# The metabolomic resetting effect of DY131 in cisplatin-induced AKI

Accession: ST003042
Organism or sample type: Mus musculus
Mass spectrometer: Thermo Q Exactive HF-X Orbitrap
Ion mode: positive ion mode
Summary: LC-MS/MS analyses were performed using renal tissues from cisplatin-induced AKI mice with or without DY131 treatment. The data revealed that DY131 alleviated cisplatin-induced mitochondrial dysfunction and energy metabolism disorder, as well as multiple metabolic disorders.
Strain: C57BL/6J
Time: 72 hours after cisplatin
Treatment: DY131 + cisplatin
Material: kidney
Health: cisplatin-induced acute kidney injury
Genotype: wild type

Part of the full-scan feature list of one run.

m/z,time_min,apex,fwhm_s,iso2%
140.1,1.98,2.8e5,15,-
813.6,1.98,2.2e5,7,-
181.0,1.98,1.5e5,16,-
113.1,2.03,2.7e5,12,-
89.1,2.03,1.1e5,14,-
226.2,2.04,8.4e4,13,-
652.4,2.06,3.7e5,14,-
272.3,2.06,1.8e5,5,-
377.2,2.06,6.2e4,7,-
241.0,2.07,1.1e5,11,-
653.4,2.10,1.3e5,14,-
337.3,2.10,1.3e5,25,-
166.0,2.12,2.5e5,18,-
90.1,2.15,2.5e5,8,-
726.5,2.16,2.4e5,44,-
626.5,2.16,9.5e4,33,-
244.3,2.18,3.9e5,6,-
162.1,2.18,2.3e5,39,-
601.5,2.18,6.4e4,22,-
703.5,2.18,5.5e4,8,-
302.3,2.19,2.8e5,4,-
171.1,2.19,1.8e5,82,-
340.1,2.19,1.1e5,39,-
232.1,2.19,9.1e4,22,-
167.1,2.21,2.3e5,9,-
813.6,2.21,2.2e5,15,-
85.1,2.21,1.3e5,18,-
600.5,2.21,7.4e4,21,-
150.1,2.21,6.2e4,11,-
187.1,2.22,5.8e4,38,-
487.3,2.24,6.9e4,10,-
696.4,2.25,3.4e5,14,-
137.0,2.25,1.7e5,10,-
399.2,2.25,1.7e5,10,-
236.1,2.25,8.3e4,9,-
200.0,2.25,8.1e4,5,-
838.6,2.25,7.6e4,8,-
251.1,2.25,7.5e4,9,-
467.3,2.25,7.4e4,14,-
140.1,2.27,2.5e5,5,-
127.1,2.27,9.0e4,40,-
90.1,2.30,2.2e5,20,-
390.7,2.30,8.7e4,12,-
701.5,2.30,7.2e4,20,-
599.5,2.31,1.7e5,29,-
86.1,2.31,1.4e5,16,-
628.5,2.31,1.0e5,5,-
623.5,2.31,5.7e4,10,-
754.5,2.33,1.3e5,14,-
626.5,2.33,5.4e4,7,-
196.0,2.33,4.6e4,6,-
765.5,2.34,3.4e5,7,-
702.5,2.34,1.5e5,31,-
700.5,2.34,1.5e5,29,-
194.2,2.34,1.0e5,54,-
142.1,2.34,1.0e5,40,-
224.1,2.34,7.6e4,31,-
158.1,2.34,5.5e4,7,-
177.1,2.36,1.7e5,4,-
258.1,2.36,4.2e4,6,-
379.7,2.37,1.6e5,16,-
116.1,2.37,8.1e4,37,-
755.5,2.37,8.1e4,11,-
211.1,2.37,6.7e4,15,-
412.7,2.37,6.4e4,12,-
362.2,2.39,5.1e4,10,-
720.6,2.40,3.1e5,25,-
366.3,2.40,9.1e4,4,-
703.5,2.40,8.0e4,15,-
371.2,2.40,5.8e4,6,-
718.6,2.42,2.5e5,28,-
421.3,2.42,2.2e5,13,-
139.1,2.42,1.1e5,4,-
421.8,2.42,1.1e5,15,-
370.7,2.42,1.1e5,14,-
730.5,2.43,3.3e5,33,-
80.1,2.43,5.4e4,30,-
717.5,2.47,1.7e5,31,-
160.1,2.47,1.5e5,22,-
212.1,2.47,1.4e5,20,-
332.3,2.47,9.2e4,4,-
120.1,2.47,5.4e4,9,-
74.1,2.48,1.5e5,17,-
692.6,2.48,8.2e4,30,-
238.1,2.48,3.1e4,11,-
86.1,2.50,1.4e5,18,-
719.6,2.50,1.1e5,28,-
337.2,2.50,9.0e4,5,-
185.1,2.50,3.6e4,6,-
716.5,2.51,3.7e5,27,-
150.1,2.51,3.5e5,5,-
743.5,2.51,2.4e5,8,-
704.5,2.51,8.8e4,11,-
393.2,2.51,7.1e4,9,-
144.1,2.51,6.8e4,9,-
402.3,2.51,6.5e4,11,-
603.5,2.51,5.0e4,6,-
304.3,2.53,2.0e5,5,-
235.1,2.53,1.8e5,9,-
401.8,2.54,1.9e5,12,-
360.3,2.54,6.6e4,12,-
196.0,2.54,5.1e4,13,-
536.2,2.54,3.1e4,8,-
285.1,2.56,2.8e5,31,-
169.1,2.56,2.4e5,29,-
260.1,2.56,1.1e5,17,-
180.1,2.56,9.5e4,24,-
186.1,2.56,8.6e4,6,-
237.2,2.56,7.1e4,29,-
434.8,2.56,6.0e4,5,-
323.1,2.56,5.5e4,14,-
84.1,2.57,2.5e5,20,-
326.1,2.57,1.9e5,22,-
95.1,2.57,1.3e5,25,-
258.1,2.57,1.1e5,8,-
98.1,2.57,9.4e4,23,-
207.2,2.57,8.9e4,73,-
96.0,2.57,6.4e4,11,-
138.1,2.59,2.0e5,23,-
392.7,2.59,1.2e5,15,-
443.8,2.59,8.4e4,17,-
148.1,2.59,7.6e4,22,-
143.1,2.59,6.3e4,26,-
129.1,2.60,3.6e5,19,-
443.3,2.60,2.1e5,12,-
253.1,2.60,1.5e5,7,-
178.1,2.60,1.3e5,13,-
200.0,2.60,1.2e5,24,-
247.1,2.60,1.1e5,15,-
303.1,2.60,8.7e4,19,-
179.1,2.60,5.1e4,13,-
191.1,2.62,2.5e5,5,-
159.1,2.62,1.1e5,13,-
298.1,2.62,5.4e4,13,-
240.0,2.62,4.1e4,8,-
151.1,2.63,3.8e5,7,-
165.1,2.63,2.5e5,17,-
288.3,2.63,1.4e5,25,-
283.1,2.63,1.3e5,5,-
81.0,2.63,1.1e5,5,-
267.1,2.63,5.7e4,6,-
313.3,2.63,5.6e4,7,-
154.1,2.65,3.9e5,8,8
557.3,2.65,3.5e5,10,-
866.6,2.65,2.8e5,15,-
290.1,2.65,2.6e5,9,-
90.1,2.65,1.7e5,8,-
574.3,2.65,1.6e5,8,-
325.1,2.65,9.4e4,8,-
207.2,2.65,8.7e4,6,-
84.1,2.66,2.3e5,5,-
167.2,2.66,7.5e4,5,-
414.3,2.66,5.7e4,4,-
82.1,2.66,4.5e4,14,-
337.3,2.68,1.6e5,9,-
366.3,2.69,4.1e5,6,-
558.3,2.69,1.5e5,7,-
465.3,2.71,2.3e5,5,-
342.3,2.71,2.2e5,6,-
423.8,2.71,2.2e5,6,-
882.6,2.71,1.7e5,5,-
465.8,2.71,1.2e5,5,-
318.3,2.72,3.2e5,4,-
340.3,2.72,2.4e5,5,-
633.5,2.72,2.2e5,5,-
508.3,2.72,1.5e5,5,-
858.6,2.74,4.0e5,4,-
852.6,2.74,3.6e5,5,-
609.5,2.74,1.1e5,5,-
167.1,2.74,7.9e4,14,-
860.6,2.75,2.7e5,4,-
361.3,2.75,1.7e5,9,-
627.5,2.81,2.8e5,6,-
100.1,2.83,1.3e5,59,-
601.5,2.90,3.6e5,4,-
398.8,2.90,2.5e5,6,-
467.8,2.90,1.8e5,7,-
84.1,2.90,1.8e5,7,-
239.1,2.92,1.5e5,8,-
467.3,2.93,3.1e5,10,-
575.5,2.95,4.0e5,4,-
126.1,2.95,2.3e5,6,-
170.1,2.95,9.9e4,4,-
186.2,2.96,4.1e5,4,-
256.3,2.96,2.7e5,22,-
819.6,2.96,2.4e5,6,-
129.1,2.96,2.2e5,11,-
385.3,2.96,2.1e5,5,-
830.6,2.96,1.6e5,6,-
384.1,2.96,1.5e5,5,-
690.5,2.96,1.5e5,4,-
167.0,2.96,1.3e5,5,-
196.0,2.96,9.4e4,5,-
568.1,2.96,9.4e4,4,-
627.5,2.97,2.2e5,5,-
489.3,2.97,2.0e5,4,-
326.1,2.97,1.7e5,5,-
150.1,2.97,1.4e5,6,-
285.1,2.99,2.4e5,8,-
341.3,2.99,2.2e5,4,-
